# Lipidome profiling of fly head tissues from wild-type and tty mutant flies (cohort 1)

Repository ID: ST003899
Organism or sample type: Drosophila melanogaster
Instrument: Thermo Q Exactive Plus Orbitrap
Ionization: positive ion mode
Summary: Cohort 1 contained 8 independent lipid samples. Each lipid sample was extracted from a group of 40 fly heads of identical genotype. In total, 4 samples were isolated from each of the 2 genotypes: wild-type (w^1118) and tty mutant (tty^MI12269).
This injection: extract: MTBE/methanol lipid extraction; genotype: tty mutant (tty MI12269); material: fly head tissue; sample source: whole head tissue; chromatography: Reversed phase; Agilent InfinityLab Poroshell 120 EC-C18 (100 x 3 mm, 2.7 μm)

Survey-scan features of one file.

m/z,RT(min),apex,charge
468.441,11.72,1.2e6,-
848.528,11.72,1.2e6,1
436.342,11.74,1.2e6,-
478.389,11.75,3.1e6,1
391.284,11.76,1.5e7,1
492.405,11.76,2.0e6,1
413.266,11.76,1.1e6,1
756.481,11.81,2.4e6,1
371.316,11.82,2.4e7,1
388.342,11.82,4.0e6,1
393.297,11.82,1.9e6,1
829.484,11.82,8.9e5,1
416.373,11.83,2.1e6,1
458.420,11.85,3.4e6,1
824.528,11.85,2.9e6,1
472.436,11.85,1.9e6,-
325.310,11.86,4.0e6,1
547.472,11.86,2.5e6,1
879.499,11.86,2.1e6,1
807.502,11.86,1.5e6,1
857.518,11.87,2.7e6,1
874.544,11.88,8.7e6,1
597.488,11.88,3.1e6,1
732.481,11.95,1.2e6,-
804.478,11.96,2.9e6,1
782.497,11.97,4.7e7,1
445.331,11.97,1.8e6,1
736.512,11.97,9.2e5,1
650.475,11.98,2.2e6,1
362.363,12.01,2.9e6,1
332.237,12.01,1.4e6,-
345.336,12.02,5.2e6,1
605.465,12.02,1.1e6,1
330.222,12.06,2.4e6,1
312.326,12.06,1.4e6,1
850.544,12.07,8.0e6,1
855.499,12.07,1.2e6,1
540.426,12.08,7.6e6,1
833.517,12.08,3.4e6,1
573.488,12.09,4.7e6,1
425.446,12.13,8.0e5,-
312.290,12.14,9.5e6,1
317.245,12.14,7.8e5,-
758.496,12.17,8.3e6,1
881.515,12.17,1.9e6,1
369.384,12.17,1.5e6,-
322.318,12.17,7.6e5,1
675.676,12.18,6.0e7,1
876.559,12.18,2.6e7,1
383.399,12.18,7.4e6,1
697.658,12.18,3.5e6,1
338.342,12.19,2.7e8,1
360.323,12.19,1.5e7,1
599.503,12.19,1.1e7,1
859.533,12.19,9.3e6,1
826.544,12.19,3.3e6,1
523.300,12.19,1.9e6,1
762.528,12.19,1.8e6,1
321.315,12.20,3.1e6,-
809.517,12.20,2.4e6,1
376.297,12.20,7.3e5,1
677.494,12.23,1.4e6,1
676.491,12.27,3.0e6,-
807.497,12.27,8.3e5,-
784.512,12.28,5.1e7,-
460.363,12.28,3.3e6,1
512.467,12.28,2.1e6,1
664.491,12.28,7.5e5,1
806.494,12.30,1.8e6,-
787.521,12.30,1.3e6,-
785.515,12.31,2.4e7,-
734.496,12.31,2.4e6,1
549.488,12.32,4.2e6,1
789.546,12.32,1.2e6,1
738.528,12.35,2.6e6,1
804.538,12.35,1.2e6,-
721.501,12.35,8.2e5,-
837.539,12.36,1.3e6,-
852.559,12.38,2.1e7,1
835.533,12.38,1.0e7,1
702.507,12.38,7.3e6,1
857.515,12.38,1.6e6,1
577.510,12.39,1.3e6,-
443.352,12.39,8.4e5,1
339.326,12.40,9.2e5,1
816.538,12.41,1.3e6,1
419.315,12.42,9.9e6,-
575.503,12.42,1.5e7,1
631.481,12.42,3.6e6,1
464.373,12.42,8.3e5,-
691.510,12.42,8.2e5,-
760.512,12.46,1.7e7,1
420.319,12.46,2.8e6,-
690.507,12.46,2.0e6,-
603.525,12.46,1.6e6,1
642.893,12.46,9.8e5,2
878.575,12.47,3.2e7,1
601.519,12.47,1.6e7,-
861.549,12.47,1.2e7,1
764.543,12.47,8.4e6,1
830.554,12.47,1.5e6,1
506.420,12.47,1.3e6,1
520.436,12.47,7.6e5,1
660.460,12.47,7.2e5,-
747.517,12.48,2.0e6,1
883.530,12.48,1.7e6,1
842.554,12.49,7.9e5,-
602.522,12.51,7.2e6,-
688.536,12.52,2.1e6,1
759.588,12.52,8.3e5,1
570.547,12.53,7.4e5,1
780.539,12.54,8.4e5,1
551.503,12.56,8.3e5,1
498.415,12.56,8.2e5,-
678.507,12.58,1.3e7,1
778.538,12.58,2.5e6,-
728.522,12.59,1.3e7,1
353.341,12.59,1.9e6,-
717.526,12.59,1.6e6,1
522.597,12.59,1.5e6,-
790.559,12.61,3.5e6,1
773.533,12.61,7.2e5,-
786.528,12.61,4.9e7,1
633.496,12.61,1.7e7,1
716.522,12.61,3.4e6,-
808.509,12.61,1.7e6,-
779.542,12.61,1.2e6,-
502.447,12.61,1.1e6,-
866.575,12.61,8.6e5,1
788.508,12.61,7.4e5,-
457.389,12.62,1.2e6,-
474.415,12.66,1.2e7,1
439.378,12.66,3.3e6,1
806.554,12.66,1.6e6,-
818.554,12.66,8.4e5,1
809.513,12.66,8.2e5,-
736.491,12.70,6.1e6,1
686.475,12.70,4.5e6,1
837.549,12.70,2.1e6,1
774.527,12.70,1.5e6,1
807.557,12.70,8.0e5,1
704.522,12.71,7.2e7,1
577.519,12.71,3.7e6,-
854.575,12.71,3.6e6,1
726.504,12.71,1.4e6,-
707.531,12.71,1.3e6,1
672.541,12.71,7.2e5,1
636.460,12.73,2.5e6,1
754.538,12.74,1.9e7,1
706.528,12.74,7.5e6,-
340.357,12.74,6.5e6,1
373.367,12.74,2.8e6,1
390.394,12.74,2.2e6,1
578.522,12.74,1.5e6,-
693.526,12.74,1.1e6,-
766.559,12.78,1.2e6,1
762.528,12.80,1.1e7,1
635.513,12.80,2.0e6,1
702.552,12.80,1.1e6,1
832.569,12.80,8.3e5,1
742.538,12.81,2.4e6,-
764.507,12.81,1.1e6,1
692.523,12.82,2.6e6,-
662.475,12.83,2.5e7,1
712.491,12.83,9.6e6,1
366.373,12.83,4.2e6,1
743.541,12.83,1.1e6,-
881.594,12.84,3.4e6,1
603.535,12.87,5.1e6,1
880.591,12.87,6.7e6,-
863.564,12.87,3.2e6,1
730.538,12.89,1.9e8,1
788.543,12.89,4.6e7,1
780.554,12.89,3.5e7,1
500.431,12.89,1.2e7,1
752.520,12.89,2.6e6,1
568.457,12.89,2.0e6,1
554.441,12.89,1.6e6,1
810.525,12.89,1.4e6,-
465.394,12.89,1.4e6,1
696.541,12.89,8.1e5,1
488.431,12.90,1.5e6,1
647.512,12.93,1.7e6,-
791.552,12.93,1.0e6,-
718.538,12.95,1.3e7,1
677.523,12.95,5.2e6,1
710.473,12.95,9.8e5,-
650.475,12.95,7.9e5,1
688.491,12.97,6.5e7,1
700.491,12.97,1.4e6,1
760.487,12.98,7.5e5,1
768.553,12.99,8.1e5,1
738.507,13.00,4.7e7,1
659.512,13.00,1.2e7,1
550.628,13.00,7.9e6,-
690.497,13.00,6.7e6,1
551.632,13.03,3.3e6,1
447.347,13.03,2.6e6,1
425.362,13.03,2.2e6,-
756.553,13.04,2.0e8,1
778.535,13.04,2.6e6,1
699.560,13.05,1.5e6,-
726.507,13.05,7.2e5,1
717.570,13.06,7.8e6,1
677.495,13.06,2.8e6,-
716.567,13.08,1.8e7,-
698.556,13.08,3.6e6,-
706.538,13.09,2.9e7,1
745.557,13.09,1.0e7,-
676.491,13.09,7.3e6,-
526.447,13.09,6.3e6,1
426.366,13.09,7.2e5,-
814.559,13.10,7.3e5,1
744.553,13.12,2.1e7,-
708.545,13.12,2.7e6,-
746.560,13.12,2.3e6,-
737.491,13.13,8.2e5,-
663.534,13.14,4.5e6,1
738.646,13.14,3.2e6,1
514.447,13.14,2.2e6,1
804.551,13.14,1.8e6,1
782.569,13.17,1.8e8,1
714.507,13.17,1.2e8,1
661.528,13.17,5.2e7,1
573.488,13.17,8.8e5,-
520.509,13.17,7.2e5,1
736.488,13.18,1.7e6,-
379.336,13.18,1.0e6,1
701.576,13.19,1.2e6,-
732.554,13.22,1.8e8,1
502.446,13.22,2.1e7,1
702.507,13.22,9.7e6,1
770.569,13.22,7.4e6,1
664.491,13.22,5.2e6,1
467.409,13.22,4.6e6,1
790.559,13.22,3.8e6,1
700.573,13.22,2.1e6,-
485.420,13.22,1.8e6,1
754.535,13.22,1.5e6,1
718.583,13.24,2.2e6,1
762.503,13.25,1.4e6,-
599.503,13.25,9.7e5,-
740.522,13.26,1.5e8,-
743.531,13.26,3.2e6,1
741.525,13.30,6.9e7,1
763.507,13.30,8.3e5,1
690.507,13.31,1.4e8,1
720.554,13.31,5.9e6,1
712.489,13.31,1.4e6,1
664.547,13.31,1.4e6,1
540.462,13.31,7.6e5,1
663.545,13.35,3.2e6,-
536.165,13.35,3.0e6,-
693.515,13.35,2.4e6,1
549.488,13.35,1.9e6,1
678.507,13.35,1.7e6,-
758.569,13.36,3.6e8,1
729.526,13.36,2.2e6,-
538.162,13.36,7.4e5,1
675.544,13.40,2.0e6,-
493.425,13.40,1.1e6,-
537.165,13.40,9.4e5,-
528.462,13.41,1.4e7,1
728.522,13.41,4.8e6,-
511.436,13.41,7.0e5,1
748.575,13.42,2.0e6,-
516.462,13.44,3.0e6,1
716.523,13.45,2.8e8,1
784.584,13.45,1.6e8,1
746.569,13.45,1.6e7,1
753.613,13.45,9.4e6,1
705.553,13.45,8.7e5,-
676.547,13.45,8.0e5,-
687.544,13.46,6.8e6,1
575.503,13.46,2.3e6,1
806.567,13.46,7.5e5,-
817.643,13.47,1.1e6,-
803.626,13.48,7.8e5,1
554.478,13.54,4.5e6,1
744.598,13.54,1.8e6,1
704.523,13.55,1.2e7,1
700.528,13.55,2.4e6,1
542.478,13.55,2.3e6,1
518.493,13.55,7.5e5,1
734.569,13.57,5.2e7,1
772.584,13.57,1.4e7,1
482.457,13.61,2.4e6,-
843.659,13.61,8.0e5,1
465.430,13.62,9.8e5,-
742.538,13.63,1.6e8,1
689.559,13.63,7.4e7,1
745.547,13.63,3.6e6,-
601.519,13.63,1.2e6,-
764.519,13.64,1.4e6,-
548.540,13.64,7.8e5,1
729.607,13.64,7.2e5,-
760.584,13.66,1.8e8,1
730.538,13.66,1.1e7,1
692.523,13.66,4.4e6,1
728.603,13.66,1.3e6,-
483.460,13.66,8.6e5,-
580.494,13.67,1.8e6,1
530.478,13.70,3.2e7,1
513.452,13.70,2.0e6,1
495.441,13.70,5.7e6,1
538.519,13.70,3.7e6,1
749.588,13.70,2.1e6,-
520.509,13.70,1.2e6,1
544.457,13.70,7.8e5,-
458.420,13.71,8.2e5,-
722.550,13.72,7.0e5,-
718.538,13.73,2.3e8,1
610.184,13.73,3.6e6,1
568.494,13.73,1.2e6,-
819.658,13.73,9.3e5,-
577.505,13.74,7.1e5,-
577.519,13.76,2.1e6,-
612.180,13.76,1.2e6,-
720.544,13.77,2.6e7,1
691.576,13.77,4.4e6,1
539.467,13.77,1.1e6,-
522.460,13.77,8.8e5,-
786.600,13.78,1.1e8,1
748.585,13.78,5.1e6,-
606.509,13.78,7.8e5,1
702.544,13.79,3.3e6,1
578.523,13.80,9.6e5,-
556.494,13.81,2.8e7,1
774.601,13.81,7.4e6,1
706.539,13.81,1.5e6,1
521.457,13.82,2.5e6,-
703.575,13.83,2.6e6,1
311.258,13.84,2.0e6,1
603.535,13.84,1.2e6,-
845.674,13.84,9.6e5,1
776.607,13.85,8.8e5,1
544.494,13.88,2.3e6,1
747.562,13.89,4.0e6,-
744.554,13.89,1.9e8,1
829.679,13.90,8.4e5,-
547.473,13.92,1.0e6,1
766.535,13.93,1.5e6,1
715.576,13.93,1.4e6,1
587.540,13.93,8.1e5,-
728.559,13.94,1.4e8,1
582.509,13.94,2.2e7,1
732.554,13.94,8.8e6,1
632.525,13.94,9.2e5,-
746.604,13.94,6.9e5,-
812.616,13.95,7.4e5,-
685.204,13.97,2.4e6,-
546.525,14.00,1.6e6,-
762.601,14.01,2.3e7,1
717.591,14.01,2.2e7,1
704.559,14.01,1.7e7,1
608.525,14.01,1.2e7,1
570.510,14.01,6.9e6,1
684.203,14.01,4.8e6,-
770.569,14.01,2.2e6,1
686.200,14.01,1.9e6,1
678.544,14.01,1.2e6,-
750.541,14.01,1.1e6,-
716.559,14.01,1.0e6,-
720.556,14.03,6.0e6,1
624.236,14.04,8.9e5,-
664.457,14.05,2.3e6,1
764.574,14.05,1.9e6,1
750.558,14.05,1.4e6,1
597.529,14.05,1.0e6,-
680.481,14.06,1.9e6,1
772.621,14.07,4.1e6,1
788.616,14.08,2.1e7,1
558.510,14.08,6.0e6,1
663.454,14.08,5.2e6,-
747.572,14.08,2.5e7,-
567.554,14.08,4.4e6,1
596.525,14.08,2.6e6,-
572.489,14.08,1.4e6,-
791.626,14.08,7.8e5,-
722.561,14.08,7.2e5,-
748.575,14.11,6.1e6,1
523.473,14.11,8.9e5,1
730.575,14.12,2.0e8,1
746.569,14.12,5.5e7,-
566.551,14.12,1.0e7,-
589.556,14.12,1.2e6,1
720.611,14.12,8.3e5,-
831.695,14.13,1.1e6,1
634.541,14.15,4.9e6,1
733.583,14.15,4.1e6,-
719.608,14.15,1.4e6,-
548.540,14.15,2.7e6,1
753.559,14.15,9.5e5,-
815.636,14.16,7.8e5,-
549.488,14.18,3.9e6,1
584.525,14.19,5.5e7,1
814.632,14.19,1.6e6,-
612.557,14.19,9.4e5,1
567.499,14.20,1.7e6,1
758.221,14.22,3.7e6,1
